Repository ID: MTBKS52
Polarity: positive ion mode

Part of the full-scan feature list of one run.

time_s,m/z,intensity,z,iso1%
1042,658.567,6.8e1,-,-
1042,702.625,6.7e1,-,-
1042,631.539,6.6e1,-,-
1042,706.657,6.3e1,-,-
1043,678.629,8.8e1,-,-
1043,606.552,1.2e2,-,-
1043,550.492,7.4e1,-,-
1043,158.967,7.0e1,-,-
1043,619.552,6.5e1,-,-
1044,607.550,7.8e1,-,-
1044,602.525,7.4e1,-,-
1044,623.584,7.1e1,-,-
1044,622.401,1.4e2,-,-
1044,566.533,8.4e1,-,-
1045,552.506,8.7e1,-,-
1045,624.592,8.4e1,-,-
1045,654.580,7.4e1,-,-
1045,540.508,6.3e1,1,39
1046,865.440,4.5e2,1,55
1046,726.396,8.0e1,-,-
1046,630.549,7.1e1,-,-
1046,797.449,9.6e3,-,-
1046,798.463,4.0e3,1,32
1046,771.408,1.1e3,1,47
1046,792.503,1.1e3,1,34
1046,731.382,7.5e2,1,45
1046,1571.908,3.8e2,1,100
1046,753.345,3.4e2,-,-
1046,613.445,3.4e2,-,-
1046,833.407,1.6e2,-,-
1046,904.443,1.3e2,-,-
1046,794.378,9.9e1,-,-
1046,725.356,9.3e1,-,-
1046,676.613,8.7e1,-,-
1046,767.430,8.6e1,-,-
1046,801.454,8.5e1,-,-
1046,814.439,7.7e1,-,-
1046,787.396,6.7e1,-,-
1046,788.412,6.6e1,-,-
1046,637.590,6.4e1,-,-
1047,691.356,5.2e2,1,52
1047,821.475,3.3e2,1,53
1047,1021.554,1.5e2,1,71
1047,748.390,7.6e1,-,-
1047,707.342,7.2e1,-,-
1047,765.397,7.2e1,-,-
1047,608.566,1.1e2,-,-
1048,609.566,7.1e1,-,-
1048,688.607,8.4e1,-,-
1048,660.593,8.4e1,-,-
1049,624.598,8.4e1,-,-
1049,635.587,7.4e1,-,-
1049,618.551,9.9e1,-,-
1049,552.517,9.0e1,-,-
1049,660.579,8.4e1,-,-
1049,690.622,8.0e1,-,-
1050,566.524,8.4e1,-,-
1050,595.547,7.5e1,-,-
1050,688.617,6.8e1,-,-
1050,650.613,1.0e2,1,54
1050,664.621,8.7e1,-,-
1050,265.956,7.4e1,-,-
1051,616.526,7.1e1,-,-
1051,580.547,9.6e1,-,-
1052,646.581,9.7e1,-,-
1052,648.599,9.1e1,-,-
1052,604.534,8.8e1,-,-
1052,596.563,8.5e1,-,-
1052,605.543,6.9e1,-,-
1052,661.588,6.4e1,-,-
1052,604.544,9.4e1,-,-
1052,678.628,9.2e1,-,-
1052,662.600,9.1e1,-,-
1053,226.950,1.2e2,-,-
1053,636.594,1.1e2,-,-
1053,564.510,7.5e1,-,-
1053,649.584,7.3e1,-,-
1053,602.519,6.8e1,-,-
1053,582.556,8.6e1,-,-
1053,678.618,8.0e1,-,-
1053,652.616,7.8e1,-,-
1053,635.586,6.8e1,-,-
1053,623.576,6.7e1,-,-
1054,638.598,9.3e1,-,-
1054,658.573,6.9e1,-,-
1054,568.544,8.1e1,-,-
1054,692.628,7.8e1,-,-
1054,605.533,6.6e1,-,-
1056,144.984,3.2e2,-,-
1056,146.983,1.8e2,-,-
1056,582.549,6.8e1,-,-
1057,103.962,1.0e2,-,-
1057,265.955,1.1e2,-,-
1057,568.534,6.7e1,-,-
1058,602.521,6.6e1,-,-
1059,226.947,3.4e2,-,-
1060,1110.702,6.3e1,-,-
1060,838.769,1.3e2,-,-
1060,906.753,1.2e2,-,-
1060,974.732,9.1e1,-,-
